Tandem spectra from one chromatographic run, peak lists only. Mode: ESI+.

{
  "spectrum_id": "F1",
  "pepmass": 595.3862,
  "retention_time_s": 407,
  "productMz": [595.3824, 513.8273, 304.8810, 463.8183, 135.0021, 239.0180, 452.8513, 318.8827, 528.7858, 209.1301, 426.8464, 443.8250, 527.2903, 525.2860, 473.3174, 480.7677, 503.2313, 526.2708, 443.1796, 552.7764, 349.1964, 388.8117],
  "ab": [100, 41, 40, 34, 33, 33, 32, 32, 31, 30, 29, 29, 27, 27, 25, 25, 25, 25, 24, 24, 24, 24]
}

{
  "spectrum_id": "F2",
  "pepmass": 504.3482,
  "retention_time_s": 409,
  "productMz": [504.3474, 163.0159, 445.2754, 125.0001, 446.2789, 181.0250, 184.0724, 106.9885, 309.2774, 121.0992, 370.7893, 338.8498, 166.0625, 164.0240, 338.8900, 418.0641, 149.1369, 137.0004, 334.8100, 385.6825, 135.1174, 147.0844],
  "ab": [100, 27, 21, 8, 8, 8, 7, 5, 5, 4, 4, 4, 4, 4, 4, 4, 4, 3, 3, 3, 3, 3]
}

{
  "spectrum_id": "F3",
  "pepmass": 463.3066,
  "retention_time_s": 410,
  "productMz": [463.3045, 119.0918, 104.1036, 357.8891, 130.0671, 379.1597, 401.1519, 321.1934, 266.2894, 339.7919, 161.0907, 331.2109, 356.0203, 383.1540, 391.1738, 419.1806, 433.2642, 107.9789, 356.8770, 343.8430, 388.8863, 403.1834],
  "ab": [100, 20, 19, 19, 17, 17, 16, 16, 16, 16, 15, 15, 15, 14, 14, 14, 14, 14, 14, 14, 14, 14]
}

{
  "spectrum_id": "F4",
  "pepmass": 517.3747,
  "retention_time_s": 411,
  "productMz": [517.3735, 399.9212, 428.8018, 445.1215, 515.2087, 359.8458, 250.1822, 416.1903, 468.8380, 490.8127, 342.8400, 438.7788, 138.0647, 481.1693, 352.8729, 342.1807, 432.0182, 136.9306, 402.7959, 500.2802, 207.1318, 435.2134],
  "ab": [100, 27, 26, 25, 25, 21, 20, 20, 20, 20, 20, 20, 19, 19, 19, 17, 17, 16, 16, 15, 15, 15]
}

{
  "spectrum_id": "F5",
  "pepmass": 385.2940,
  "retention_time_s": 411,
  "productMz": [385.2949, 376.2704, 327.8799, 216.0594, 336.8670, 203.1043, 310.8593, 338.2126, 271.3158, 334.6571, 192.9556, 254.9485, 270.3186, 351.8829, 172.9250, 242.9230, 286.9505, 156.9748, 187.0276, 248.9421, 278.8566, 334.8901],
  "ab": [100, 13, 11, 10, 10, 10, 9, 9, 9, 9, 8, 8, 8, 8, 8, 8, 8, 8, 8, 8, 8, 8]
}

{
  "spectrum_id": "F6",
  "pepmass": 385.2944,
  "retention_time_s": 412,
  "productMz": [385.2948, 296.8791, 312.9225, 357.2380, 321.2041, 260.9127, 252.9347, 321.3932, 370.2453, 271.3143, 261.9328, 327.8741, 329.8866, 354.2988, 315.2397, 290.8987, 309.8741, 344.9917, 224.0420, 206.9313, 291.8937, 240.0376],
  "ab": [100, 13, 13, 13, 12, 12, 12, 12, 11, 11, 11, 10, 10, 10, 10, 10, 10, 10, 10, 9, 9, 9]
}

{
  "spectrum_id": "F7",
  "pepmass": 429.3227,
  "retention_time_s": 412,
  "productMz": [429.3220, 174.1485, 324.3218, 297.2819, 132.9312, 340.2197, 297.8950, 309.8320, 390.0410, 192.9639, 235.9908, 334.8692, 391.0124, 393.2706, 325.3258, 239.2396, 327.8871, 126.0583, 325.8793, 312.9084, 321.2112, 339.2227],
  "ab": [100, 21, 18, 15, 13, 12, 11, 11, 11, 10, 10, 10, 10, 10, 10, 10, 10, 9, 9, 9, 9, 9]
}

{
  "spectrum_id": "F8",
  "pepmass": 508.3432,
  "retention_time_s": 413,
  "productMz": [370.8928, 367.3228, 388.8588, 443.0455, 296.1217, 164.0189, 404.7915, 120.0799, 415.1935, 337.8906, 403.8391, 368.3202, 446.8447, 411.3122, 451.7720, 354.8496, 184.0727, 413.2519, 387.8469, 324.8920, 270.3225, 356.8168],
  "ab": [100, 96, 96, 92, 73, 69, 66, 64, 63, 61, 60, 59, 59, 56, 54, 51, 51, 49, 48, 47, 46, 46]
}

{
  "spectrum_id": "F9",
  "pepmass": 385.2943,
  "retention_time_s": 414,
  "productMz": [385.2998, 325.3334, 357.8702, 332.3746, 296.8757, 232.9387, 136.9329, 290.8832, 330.9321, 112.9887, 242.1048, 283.1938, 170.9287, 360.3632, 175.0698, 321.1292, 322.9113, 321.9071, 303.1798, 307.8978, 266.8971, 267.1731],
  "ab": [100, 40, 36, 32, 31, 30, 30, 30, 30, 29, 29, 29, 28, 28, 28, 27, 27, 27, 26, 26, 25, 25]
}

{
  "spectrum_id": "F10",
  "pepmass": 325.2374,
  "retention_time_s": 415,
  "productMz": [226.9097, 201.0419, 259.9171, 198.9119, 262.9355, 269.9229, 198.9647, 312.8450, 225.0172, 299.8975, 216.8998, 244.9224, 186.2237, 207.0401, 258.9042, 262.9806, 251.9007, 96.9942, 153.9869, 182.9161, 218.8975, 154.9442],
  "ab": [100, 73, 72, 71, 71, 70, 68, 67, 65, 64, 63, 63, 61, 60, 60, 59, 58, 57, 57, 57, 54, 53]
}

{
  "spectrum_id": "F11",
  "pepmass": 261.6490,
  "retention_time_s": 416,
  "productMz": [236.9469, 200.9297, 218.9383, 136.9323, 244.9174, 142.9812, 162.9478, 152.9539, 203.1423, 232.9457, 236.9058, 134.9420, 230.9278, 234.9616, 254.9643, 128.0188, 216.9702, 224.9187, 237.9525, 225.9287, 192.0471, 203.9163],
  "ab": [100, 53, 39, 36, 34, 32, 31, 30, 29, 29, 29, 28, 28, 27, 27, 27, 27, 27, 27, 27, 26, 26]
}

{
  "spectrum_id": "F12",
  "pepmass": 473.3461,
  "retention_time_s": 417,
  "productMz": [473.3484, 272.1213, 357.8439, 384.8543, 338.9230, 100.8519, 361.2516, 320.1385, 104.1036, 456.2671, 301.1361, 340.2176, 121.0983, 379.3302, 146.9975, 268.0982, 346.8870, 348.8580, 154.9417, 425.8520, 358.9214, 380.8279],
  "ab": [100, 14, 14, 13, 12, 12, 12, 11, 11, 11, 11, 11, 10, 10, 10, 10, 10, 9, 9, 9, 9, 9]
}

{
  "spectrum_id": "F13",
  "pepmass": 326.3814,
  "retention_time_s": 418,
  "productMz": [326.3813, 186.2215, 262.9337, 234.9336, 260.9334, 242.9262, 244.9590, 251.8754, 199.9203, 244.9164, 187.8778, 280.9476, 207.9116, 297.9946, 228.9180, 268.9657, 281.9091, 324.3649, 198.9254, 226.9070, 252.9451, 184.0781],
  "ab": [100, 43, 33, 22, 22, 22, 21, 21, 20, 20, 19, 18, 18, 17, 17, 16, 16, 16, 16, 15, 15, 15]
}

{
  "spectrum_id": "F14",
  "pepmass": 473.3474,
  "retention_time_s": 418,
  "productMz": [473.3486, 301.1015, 289.1020, 311.3065, 447.8423, 184.0781, 228.0937, 355.8664, 364.3524, 365.1506, 375.1979, 239.2550, 354.8759, 359.8949, 228.9842, 388.8980, 265.2739, 405.1679, 145.0495, 253.1436, 296.9031, 305.1556],
  "ab": [100, 21, 21, 19, 18, 18, 17, 16, 16, 16, 15, 15, 15, 14, 14, 13, 13, 12, 12, 11, 11, 11]
}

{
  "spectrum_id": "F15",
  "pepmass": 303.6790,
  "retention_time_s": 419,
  "productMz": [266.9263, 251.9291, 229.9248, 198.9142, 236.9119, 222.9293, 240.0376, 280.9609, 112.9951, 278.9197, 254.9199, 252.9157, 247.1380, 104.1117, 169.0164, 258.0754, 154.0759, 149.0629, 269.9182, 282.7652, 300.9082, 139.1167],
  "ab": [100, 92, 86, 85, 84, 82, 82, 78, 76, 74, 73, 72, 70, 69, 68, 66, 65, 64, 64, 64, 62, 61]
}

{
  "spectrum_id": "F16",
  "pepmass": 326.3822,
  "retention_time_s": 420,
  "productMz": [326.3851, 244.9247, 222.8877, 216.8852, 262.9299, 216.9243, 226.9109, 184.0815, 174.9882, 264.9044, 234.9399, 265.1377, 280.9358, 242.8703, 278.9463, 292.9112, 154.9467, 237.8809, 267.1637, 274.9256, 303.0282, 280.1109],
  "ab": [100, 33, 33, 31, 31, 30, 28, 28, 27, 27, 27, 24, 24, 23, 23, 23, 23, 22, 22, 21, 21, 21]
}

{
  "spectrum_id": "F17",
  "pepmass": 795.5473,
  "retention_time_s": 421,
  "productMz": [795.5516, 184.0731, 123.0443, 220.1330, 372.2354, 542.7574, 645.7050, 729.9613, 574.7677, 615.7608, 533.3217, 125.0036, 392.1663, 610.3079, 659.1250, 666.7414, 562.1130, 146.9830, 376.8265, 611.7297, 726.7065, 177.1113],
  "ab": [100, 79, 27, 26, 25, 24, 22, 22, 21, 21, 20, 20, 20, 20, 20, 20, 19, 19, 18, 18, 18, 17]
}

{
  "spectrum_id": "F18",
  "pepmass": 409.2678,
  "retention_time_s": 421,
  "productMz": [370.8854, 352.8717, 409.2690, 166.0900, 331.2109, 268.1536, 282.8489, 331.3449, 350.8868, 294.6783, 337.8833, 339.2162, 363.2212, 407.7318, 370.0883, 320.0744, 369.2503, 295.1978, 292.9035, 331.8414, 368.8828, 163.0213],
  "ab": [100, 87, 67, 57, 54, 54, 54, 54, 53, 52, 52, 52, 52, 52, 51, 50, 50, 50, 49, 49, 49, 47]
}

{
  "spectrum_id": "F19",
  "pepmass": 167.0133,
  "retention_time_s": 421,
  "productMz": [135.1030, 125.9734, 150.1242, 121.0304],
  "ab": [100, 45, 45, 32]
}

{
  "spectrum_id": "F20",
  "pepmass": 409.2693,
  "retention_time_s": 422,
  "productMz": [370.8867, 368.1039, 352.3946, 348.1335, 315.8443, 337.8858, 365.8659, 112.9972, 246.1316, 310.9189, 376.3746, 336.9036, 335.2144, 301.2051, 334.8574, 335.8596, 400.3511, 367.1901, 367.3788, 300.9047, 313.2061, 336.8707],
  "ab": [100, 41, 40, 35, 33, 33, 33, 31, 31, 30, 30, 29, 29, 28, 28, 28, 28, 27, 27, 27, 27, 27]
}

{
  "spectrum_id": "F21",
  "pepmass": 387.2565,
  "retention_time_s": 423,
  "productMz": [385.2968, 320.6550, 385.1748, 296.9442, 318.8507, 284.9010, 355.2490, 290.9051, 304.2003, 214.9201, 245.1677, 352.8768, 362.8989, 385.3269, 293.9033, 127.0053, 177.1060, 255.8900, 354.8984, 266.8645, 350.8794, 366.2581],
  "ab": [100, 56, 54, 53, 48, 47, 47, 46, 46, 44, 43, 42, 40, 39, 38, 37, 37, 37, 37, 36, 36, 35]
}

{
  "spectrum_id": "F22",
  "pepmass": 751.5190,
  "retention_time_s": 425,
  "productMz": [184.0773, 751.5210, 164.0087, 250.1759, 673.6744, 566.2445, 581.0975, 565.2363, 205.2114, 120.9648, 585.7556, 538.7957, 185.0799, 195.0957, 609.5411, 636.8250, 583.7631, 390.3240, 271.1111, 414.2883, 709.4489, 169.1976],
  "ab": [100, 48, 45, 30, 29, 29, 28, 28, 26, 26, 25, 24, 24, 23, 22, 22, 22, 20, 19, 19, 19, 19]
}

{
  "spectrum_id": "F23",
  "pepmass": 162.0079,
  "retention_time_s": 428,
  "productMz": [135.1030, 142.9874, 97.9589, 134.9443, 116.9277, 118.0689, 133.9815, 101.9321, 122.0209, 145.0519, 93.0676, 145.0793, 153.0721, 138.9642, 107.0750, 133.0299, 134.1018, 134.9258, 115.9655],
  "ab": [100, 96, 61, 52, 48, 48, 48, 47, 44, 43, 42, 39, 39, 38, 32, 29, 25, 19, 13]
}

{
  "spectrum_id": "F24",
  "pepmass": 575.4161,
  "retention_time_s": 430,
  "productMz": [575.4150, 104.1065, 392.8524, 180.1355, 502.3477, 506.8048, 469.2617, 517.3114, 224.9127, 468.8466, 370.8928, 432.8583, 243.0812, 477.8180, 433.8195, 184.0754, 125.0014, 530.2870, 435.0390, 550.7756, 320.8974, 449.8536],
  "ab": [100, 7, 6, 6, 6, 6, 5, 5, 5, 5, 5, 5, 5, 5, 4, 4, 4, 4, 4, 4, 4, 4]
}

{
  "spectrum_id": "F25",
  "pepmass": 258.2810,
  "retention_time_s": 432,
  "productMz": [236.9460, 200.9250, 254.9575, 218.9323, 234.9388, 229.0757, 240.9449, 231.9360, 182.9135, 192.9583, 139.0791, 140.9170, 216.9233, 136.0726, 160.9998, 173.9314, 137.9712, 217.9710, 221.9320, 155.9466, 195.9050, 194.9093],
  "ab": [100, 99, 89, 69, 66, 65, 55, 52, 51, 48, 47, 47, 47, 46, 46, 46, 45, 45, 45, 44, 44, 40]
}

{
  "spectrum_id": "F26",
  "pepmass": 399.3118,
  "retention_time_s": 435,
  "productMz": [399.3103, 329.8794, 260.8998, 313.2123, 319.1884, 322.9506, 369.4186, 310.8733, 331.2399, 184.0694, 167.0275, 339.2235, 277.1808, 320.8439, 356.8732, 162.9527, 271.1012, 269.9032, 354.8759, 198.9760, 220.8245, 300.9151],
  "ab": [100, 7, 7, 7, 6, 6, 6, 5, 5, 5, 5, 5, 5, 5, 5, 5, 5, 5, 5, 5, 4, 4]
}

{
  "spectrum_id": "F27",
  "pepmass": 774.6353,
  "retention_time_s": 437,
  "productMz": [184.0747, 185.0798, 772.6194, 405.3442, 186.0816, 598.7696, 330.9321, 710.7164, 518.5524, 714.7491, 712.5236, 363.2933, 264.2700, 480.8419, 634.6020, 772.4769, 637.5584, 731.5215, 591.5353, 774.6285, 307.3637, 656.7206],
  "ab": [100, 12, 11, 10, 8, 8, 8, 8, 8, 8, 7, 7, 7, 7, 7, 7, 7, 7, 6, 6, 6, 6]
}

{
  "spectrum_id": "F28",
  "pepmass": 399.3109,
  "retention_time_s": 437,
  "productMz": [399.3093, 313.2021, 329.3879, 329.9047, 224.9008, 297.8813, 184.0808, 332.2186, 146.9323, 282.8824, 332.8936, 111.0110, 325.3657, 121.1049, 142.0285, 209.0754, 181.9726, 244.9123, 276.9158, 312.8943, 211.1178, 262.2485],
  "ab": [100, 20, 17, 16, 13, 13, 12, 12, 11, 11, 11, 11, 11, 11, 11, 11, 10, 10, 10, 10, 10, 10]
}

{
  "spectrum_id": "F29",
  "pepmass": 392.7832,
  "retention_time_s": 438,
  "productMz": [339.2215, 372.2719, 357.2350, 385.2605, 184.0727, 373.7306, 149.0291, 133.0896, 332.8646, 349.1703, 351.9725, 312.9154, 330.9212, 295.1021, 250.9540, 262.9258, 335.9180, 345.3652, 377.9090, 369.8892, 292.9086, 342.8842],
  "ab": [100, 89, 88, 75, 74, 74, 71, 68, 65, 65, 64, 62, 62, 61, 60, 60, 60, 60, 60, 59, 58, 58]
}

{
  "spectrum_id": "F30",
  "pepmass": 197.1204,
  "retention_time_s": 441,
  "productMz": [174.9736, 176.9880, 140.9599, 194.9919, 120.9516, 185.0163, 178.0050, 179.9673, 138.9495, 145.9497, 192.9832, 156.9649, 158.9722, 131.0039, 166.9606, 182.1552, 175.9663, 109.0216, 157.9787, 188.0333, 157.9612, 183.9377],
  "ab": [100, 48, 43, 37, 32, 29, 28, 28, 27, 27, 26, 25, 24, 22, 22, 22, 20, 20, 20, 20, 17, 16]
}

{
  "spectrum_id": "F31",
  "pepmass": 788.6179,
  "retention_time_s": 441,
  "productMz": [184.0748, 605.5558, 786.6208, 606.5591, 603.5424, 185.0773, 788.6205, 591.4434, 621.6735, 650.3508, 663.6751, 784.6158, 155.0061, 352.2899, 470.8569, 526.3128, 348.1967, 508.3069, 125.0058, 785.5618, 609.2120, 695.4027],
  "ab": [100, 20, 10, 8, 8, 8, 7, 7, 7, 6, 6, 6, 5, 5, 5, 5, 5, 5, 5, 5, 5, 4]
}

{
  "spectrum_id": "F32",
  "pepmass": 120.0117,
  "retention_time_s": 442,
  "productMz": [116.9277, 97.9885, 107.0770, 106.0653],
  "ab": [100, 59, 59, 48]
}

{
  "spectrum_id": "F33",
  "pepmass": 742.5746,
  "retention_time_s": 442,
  "productMz": [184.0749, 742.5690, 684.5107, 742.5820, 135.0021, 107.0873, 185.0839, 683.4929, 327.1991, 519.1417, 560.5306, 560.8020, 587.2352, 605.5628, 537.5395, 559.5161, 572.7893, 682.4897, 557.6111, 630.1728, 670.7848, 680.4998],
  "ab": [100, 19, 15, 13, 12, 11, 11, 11, 10, 10, 10, 10, 10, 10, 9, 9, 9, 8, 8, 8, 8, 8]
}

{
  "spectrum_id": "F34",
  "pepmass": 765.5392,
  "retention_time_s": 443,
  "productMz": [765.5367, 184.0770, 164.0076, 574.8202, 645.7404, 647.6990, 107.9665, 604.2510, 698.7341, 210.1098, 584.4125, 513.2365, 762.5964, 185.0785, 457.1858, 629.2489, 670.3055, 553.8251, 709.5139, 728.7573, 121.0852, 146.9806],
  "ab": [100, 39, 21, 20, 19, 18, 17, 16, 16, 15, 15, 15, 15, 14, 14, 13, 13, 13, 13, 12, 12, 12]
}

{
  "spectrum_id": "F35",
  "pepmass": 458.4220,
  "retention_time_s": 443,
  "productMz": [174.1523, 325.3094, 156.1359, 162.9578, 403.3233, 215.9892, 326.3069, 98.0946, 175.1500, 156.1654, 289.1291, 274.1804, 376.8651, 176.0296, 376.8226, 410.7917, 413.2681, 222.9055, 223.9660, 258.0371, 328.9294, 388.8823],
  "ab": [100, 76, 31, 30, 29, 26, 26, 26, 26, 25, 25, 24, 24, 22, 22, 22, 22, 22, 22, 22, 22, 22]
}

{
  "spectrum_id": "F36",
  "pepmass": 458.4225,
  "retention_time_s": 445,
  "productMz": [174.1489, 326.3126, 158.1564, 339.1282, 114.0936, 326.9544, 156.1387, 316.8637, 338.8681, 343.2344, 266.9101, 269.9196, 377.3521, 130.1193, 165.9105, 242.9230, 343.1828, 346.2090, 353.1758, 412.1885, 224.9127, 330.0674],
  "ab": [100, 42, 30, 28, 27, 27, 26, 26, 26, 25, 25, 25, 24, 24, 24, 24, 23, 23, 23, 23, 23, 23]
}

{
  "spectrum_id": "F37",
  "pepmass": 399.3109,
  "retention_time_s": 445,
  "productMz": [399.3084, 313.2066, 104.1076, 236.9058, 166.0669, 282.8824, 315.2185, 392.9155, 295.1966, 321.2005, 194.0602, 254.9231, 308.9114, 311.1857, 331.2228, 315.8796, 385.8506, 296.2039, 379.1830, 283.2708, 341.1765, 135.0067],
  "ab": [100, 63, 56, 44, 39, 39, 37, 35, 34, 32, 32, 32, 32, 32, 32, 30, 30, 29, 29, 28, 28, 28]
}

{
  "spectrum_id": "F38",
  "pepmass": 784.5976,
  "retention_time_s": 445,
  "productMz": [184.0746, 186.0816, 364.2840, 164.0138, 688.7483, 146.9902, 579.5489, 665.2860, 634.7224, 782.5645, 781.5583, 263.2324, 185.0812, 524.8209, 696.8152, 184.1901, 414.8434, 507.8672, 617.7892, 694.7521, 531.8565, 626.7950],
  "ab": [100, 18, 10, 10, 10, 9, 9, 9, 8, 8, 8, 8, 7, 7, 7, 7, 7, 7, 7, 7, 6, 6]
}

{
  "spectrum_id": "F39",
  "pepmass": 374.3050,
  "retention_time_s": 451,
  "productMz": [294.9045, 299.9087, 161.0579, 312.9087, 289.0377, 274.8990, 319.8608, 356.1705, 252.9437, 292.9114, 347.8699, 374.3104, 276.8827, 294.0705, 331.2073, 254.9326, 313.9160, 338.9010, 219.0683, 258.8840, 330.9284, 259.8882],
  "ab": [100, 69, 63, 60, 58, 56, 53, 51, 48, 47, 44, 44, 43, 43, 42, 41, 41, 41, 40, 39, 39, 37]
}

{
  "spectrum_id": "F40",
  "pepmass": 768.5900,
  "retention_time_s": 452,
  "productMz": [184.0733, 711.5372, 709.5229, 765.5327, 561.8582, 213.1585, 766.5397, 680.2351, 710.5249, 707.4993, 185.0764, 264.2700, 564.5409, 613.5720, 624.5997, 146.9832, 226.9529, 627.5576, 438.2162, 441.3129, 629.5385, 731.2469],
  "ab": [100, 34, 31, 31, 26, 25, 23, 23, 23, 22, 22, 20, 20, 20, 20, 20, 20, 20, 19, 19, 18, 18]
}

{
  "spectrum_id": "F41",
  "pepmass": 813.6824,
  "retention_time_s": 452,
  "productMz": [184.0745, 208.0012, 810.6040, 185.0758, 742.5655, 125.0058, 146.9861, 648.7023, 663.0856, 782.5935, 751.5187, 339.2932, 94.9431, 105.1091, 632.6483, 337.2799, 606.5512, 104.1076, 366.1439, 186.0789, 813.6813, 768.5159],
  "ab": [100, 31, 14, 11, 9, 8, 8, 8, 8, 8, 7, 7, 7, 7, 7, 7, 7, 6, 6, 6, 6, 6]
}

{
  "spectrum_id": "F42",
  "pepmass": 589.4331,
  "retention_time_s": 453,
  "productMz": [589.4327, 426.8217, 426.3080, 212.9232, 436.1813, 353.2738, 261.1056, 321.2148, 377.2748, 262.1196, 502.2050, 264.2667, 425.3202, 364.0334, 134.1064, 369.2274, 526.1895, 441.1750, 342.8842, 436.3268, 441.8315, 481.2304],
  "ab": [100, 19, 13, 13, 12, 12, 11, 11, 11, 10, 10, 10, 9, 9, 9, 9, 9, 9, 9, 9, 8, 8]
}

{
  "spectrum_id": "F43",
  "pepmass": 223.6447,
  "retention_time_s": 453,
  "productMz": [131.0018, 149.0114, 98.9753, 140.9570, 165.9617, 202.9512, 158.9307, 194.9984, 196.9263, 112.9929, 144.0039, 155.9797, 180.9565, 134.9480, 167.0172, 100.9999, 162.0014, 152.9465, 155.9243, 176.9829, 101.9470, 160.9897],
  "ab": [100, 56, 44, 29, 23, 23, 22, 21, 21, 21, 21, 21, 21, 20, 20, 18, 18, 17, 17, 17, 16, 16]
}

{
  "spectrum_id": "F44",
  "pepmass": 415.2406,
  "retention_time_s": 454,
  "productMz": [313.2083, 331.2190, 295.1970, 163.0170, 262.1389, 181.0234, 210.9444, 310.2911, 163.1458, 201.0899, 210.9704, 321.2110, 335.2233, 413.2907, 166.0592, 178.0156, 253.1468, 314.2042, 180.9604, 213.0975, 349.2337, 296.1961],
  "ab": [100, 96, 83, 27, 18, 17, 16, 16, 16, 16, 16, 15, 15, 15, 15, 15, 15, 15, 14, 14, 14, 14]
}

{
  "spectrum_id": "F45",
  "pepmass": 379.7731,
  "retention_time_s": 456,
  "productMz": [295.1954, 296.9031, 276.9025, 260.9063, 313.2182, 214.0631, 341.8796, 214.9230, 264.9012, 314.8935, 361.2364, 198.0086, 339.1869, 277.8903, 316.8885, 295.9060, 256.9002, 361.2932, 123.0399, 294.1831, 312.9240, 313.9095],
  "ab": [100, 96, 88, 87, 84, 70, 70, 67, 66, 66, 65, 64, 63, 62, 62, 60, 59, 58, 57, 57, 57, 57]
}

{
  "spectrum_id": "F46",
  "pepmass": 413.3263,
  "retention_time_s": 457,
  "productMz": [413.3249, 313.2076, 331.2156, 295.1958, 296.2016, 180.9579, 131.0024, 357.2305, 332.2224, 112.9921, 337.2076, 314.2170, 370.8907, 339.2205, 352.8692, 257.1363, 338.2220, 341.1911, 174.9434, 198.9675, 230.9278, 323.2463],
  "ab": [100, 80, 78, 69, 20, 18, 16, 15, 15, 14, 14, 13, 13, 13, 12, 11, 11, 11, 11, 11, 11, 10]
}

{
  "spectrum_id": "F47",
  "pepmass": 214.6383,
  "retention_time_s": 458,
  "productMz": [131.0011, 158.9282, 98.9744, 157.0770, 95.0809, 152.9490, 172.0259, 112.9920, 98.0673, 133.0024, 149.0138, 119.0853, 191.9395, 199.0602, 164.0215, 213.0771, 193.1021, 167.0172, 168.0269, 171.0927, 114.0001, 195.0290],
  "ab": [100, 97, 66, 60, 55, 52, 52, 51, 49, 49, 48, 47, 47, 46, 42, 41, 40, 39, 34, 34, 24, 22]
}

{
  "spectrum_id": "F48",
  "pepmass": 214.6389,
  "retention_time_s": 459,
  "productMz": [131.0025, 167.0172, 190.0390, 209.9483, 156.0535, 112.9919, 174.9698, 187.1365, 98.9760, 100.9939, 149.0117, 154.9615, 102.0145, 191.0390, 116.9836, 198.9732, 144.0039, 158.0188, 118.9984, 140.9230, 153.0056],
  "ab": [100, 42, 32, 30, 30, 29, 28, 28, 26, 25, 25, 25, 25, 24, 23, 21, 21, 21, 20, 19, 19]
}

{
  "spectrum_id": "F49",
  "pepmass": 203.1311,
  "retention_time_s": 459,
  "productMz": [131.0023, 112.9909, 149.0115, 143.9991, 98.9753, 99.1166, 167.0289, 123.0134, 133.0965, 109.1059, 181.0127, 107.0873, 121.0918, 135.9890, 100.9859, 122.9494, 160.9468, 149.1577, 132.1408, 148.1144],
  "ab": [100, 41, 19, 16, 14, 11, 9, 9, 9, 9, 9, 8, 8, 8, 7, 7, 7, 6, 5, 5]
}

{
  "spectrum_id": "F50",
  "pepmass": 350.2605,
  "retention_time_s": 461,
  "productMz": [231.1417, 331.2229, 313.2028, 223.0490, 112.0287, 270.9219, 127.1511, 233.9681, 131.0007, 203.1327, 295.8615, 302.8751, 294.2343, 299.1948, 127.0748, 285.8828, 336.0347, 285.0656, 335.0540, 143.9991, 315.2130, 239.2488],
  "ab": [100, 96, 79, 66, 61, 55, 54, 53, 51, 51, 51, 50, 49, 49, 48, 47, 47, 46, 46, 45, 45, 45]
}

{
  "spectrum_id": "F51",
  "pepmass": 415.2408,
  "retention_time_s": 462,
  "productMz": [331.2183, 295.1991, 313.2080, 413.3237, 125.0005, 341.2383, 339.2269, 163.0162, 123.1194, 296.2030, 332.2185, 337.2092, 307.0952, 312.9225, 320.8724, 342.8900, 372.2854, 155.0235, 336.2245, 342.4237, 357.2250, 180.9511],
  "ab": [100, 74, 71, 59, 30, 27, 27, 25, 22, 22, 22, 19, 17, 17, 17, 16, 16, 16, 16, 16, 15, 15]
}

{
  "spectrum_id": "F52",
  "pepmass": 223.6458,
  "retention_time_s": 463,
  "productMz": [131.0023, 149.0136, 134.9397, 176.9835, 140.9595, 170.9703, 115.0095, 97.9905, 101.9530, 134.9674, 163.9781, 166.0720, 159.1089, 185.0135, 137.0098, 151.1477, 128.9641, 184.9675, 220.0976, 119.0484, 170.1282, 200.0006],
  "ab": [100, 98, 90, 90, 89, 78, 61, 60, 60, 59, 54, 54, 53, 53, 51, 51, 48, 48, 47, 46, 45, 42]
}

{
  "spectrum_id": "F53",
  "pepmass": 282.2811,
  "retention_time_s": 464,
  "productMz": [249.9493, 151.0107, 119.0809, 189.0444, 196.9179, 230.9278, 137.9361, 239.2581, 224.9008, 123.0112, 114.0914, 109.1048, 96.9412, 153.0203, 222.9293, 158.1714, 191.9313],
  "ab": [100, 94, 91, 86, 86, 82, 80, 80, 70, 67, 61, 59, 44, 29, 26, 18, 15]
}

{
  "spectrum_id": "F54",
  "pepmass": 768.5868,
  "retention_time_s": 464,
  "productMz": [184.0744, 709.5176, 768.5939, 146.9806, 707.4980, 627.5424, 415.2448, 710.5324, 766.5745, 502.7939, 766.4980, 711.5142, 585.5237, 629.7632, 545.7986, 375.2943, 365.2229, 577.4954, 744.3016, 583.4891, 628.7548, 185.0893],
  "ab": [100, 27, 21, 17, 14, 14, 13, 12, 11, 11, 10, 10, 10, 10, 10, 9, 9, 9, 9, 9, 9, 9]
}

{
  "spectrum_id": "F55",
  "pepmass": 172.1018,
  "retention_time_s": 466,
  "productMz": [134.9431, 119.0180, 116.9341, 128.9844, 155.0458, 142.9859, 152.9522, 147.0481, 132.0050, 132.9909, 121.1039, 151.0034, 153.0257, 95.9718, 156.9573, 95.0867, 130.0172, 150.0121, 118.0019],
  "ab": [100, 82, 68, 58, 47, 47, 46, 45, 41, 40, 40, 39, 37, 35, 32, 32, 32, 27, 24]
}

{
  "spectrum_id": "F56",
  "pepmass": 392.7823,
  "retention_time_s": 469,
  "productMz": [357.2297, 339.2239, 325.2141, 340.2232, 323.2296, 318.9858, 321.0008, 255.9505, 321.0864, 357.2568, 249.9304, 261.2343, 370.2644, 315.2397, 320.8974, 372.9077, 162.9578, 372.2700, 263.2421, 343.1968, 313.2077, 321.2065],
  "ab": [100, 84, 76, 59, 54, 50, 49, 48, 46, 46, 46, 46, 46, 43, 43, 43, 42, 41, 40, 40, 39, 39]
}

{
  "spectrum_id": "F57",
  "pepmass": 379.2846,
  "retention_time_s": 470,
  "productMz": [337.2062, 338.2129, 295.1932, 294.8999, 355.2115, 331.9357, 319.3093, 108.0885, 236.2446, 219.1832, 312.9682, 332.9372, 360.2574, 196.9179, 185.0812, 292.9010, 313.9160, 319.2026, 227.9013, 232.0542, 239.0919, 316.9062],
  "ab": [100, 59, 57, 53, 48, 46, 36, 35, 35, 32, 32, 32, 32, 31, 30, 30, 30, 30, 29, 28, 28, 28]
}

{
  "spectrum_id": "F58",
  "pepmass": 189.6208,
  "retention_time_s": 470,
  "productMz": [149.1216, 95.0878, 93.0695, 135.0576, 161.1160, 110.9711, 134.0983, 160.1139, 173.0297, 151.0058, 150.1364, 165.9540, 161.2070, 147.0264],
  "ab": [100, 37, 28, 27, 26, 24, 24, 23, 20, 16, 13, 6, 5, 5]
}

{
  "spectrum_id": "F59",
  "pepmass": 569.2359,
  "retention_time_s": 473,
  "productMz": [569.2332, 226.9489, 525.3365, 383.2357, 317.1153, 357.2305, 158.9709, 472.8412, 194.9984, 339.2198, 159.9661, 331.2218, 391.0518, 120.9626, 439.1582, 183.1127, 264.2700, 322.8719, 390.8589, 176.9933, 510.8317, 521.9161],
  "ab": [100, 12, 12, 10, 9, 9, 8, 8, 8, 8, 8, 8, 7, 7, 7, 7, 6, 6, 6, 6, 6, 6]
}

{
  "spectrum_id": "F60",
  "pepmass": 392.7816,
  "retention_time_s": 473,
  "productMz": [295.1941, 339.2207, 184.0791, 313.2057, 321.2127, 167.0300, 345.2246, 257.7750, 317.9984, 327.2243, 317.2216, 292.8669, 301.9240, 343.2307, 181.0288, 372.2662, 273.9036, 198.1347, 263.2550, 340.2249, 381.7683, 262.2453],
  "ab": [100, 88, 78, 78, 76, 66, 57, 53, 53, 50, 49, 48, 48, 48, 46, 46, 45, 44, 44, 44, 44, 43]
}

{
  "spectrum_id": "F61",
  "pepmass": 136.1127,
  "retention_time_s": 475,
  "productMz": [121.0907, 120.0814, 117.9348, 105.0585, 136.1156, 134.1064, 124.9725, 106.0636, 122.1013, 89.9473, 106.9638, 118.9268, 107.0708],
  "ab": [100, 98, 69, 65, 65, 61, 57, 55, 52, 46, 37, 36, 11]
}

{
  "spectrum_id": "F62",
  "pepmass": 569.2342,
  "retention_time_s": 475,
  "productMz": [569.2331, 379.2871, 220.9340, 323.8561, 417.9949, 158.9654, 195.0679, 503.2090, 95.0867, 406.8522, 427.3482, 289.1629, 465.8177, 467.0384, 417.8119, 456.7901, 409.8242, 470.2007, 494.8110, 349.2187, 505.2961, 220.0356],
  "ab": [100, 8, 8, 8, 8, 7, 7, 7, 7, 7, 7, 7, 7, 7, 6, 6, 6, 6, 6, 6, 6, 6]
}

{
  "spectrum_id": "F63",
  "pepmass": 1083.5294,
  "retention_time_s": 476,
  "productMz": [553.2599, 554.2593, 555.2643, 556.2637],
  "ab": [100, 35, 12, 5]
}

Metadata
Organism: Homo sapiens
Instrument: maXis
Clinical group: cystic fibrosis
Material: sputum
Method: maXis qTOF, positive mode
Extract: ethyl acetate then methanol
Dataset: 4y longitudinal
Repository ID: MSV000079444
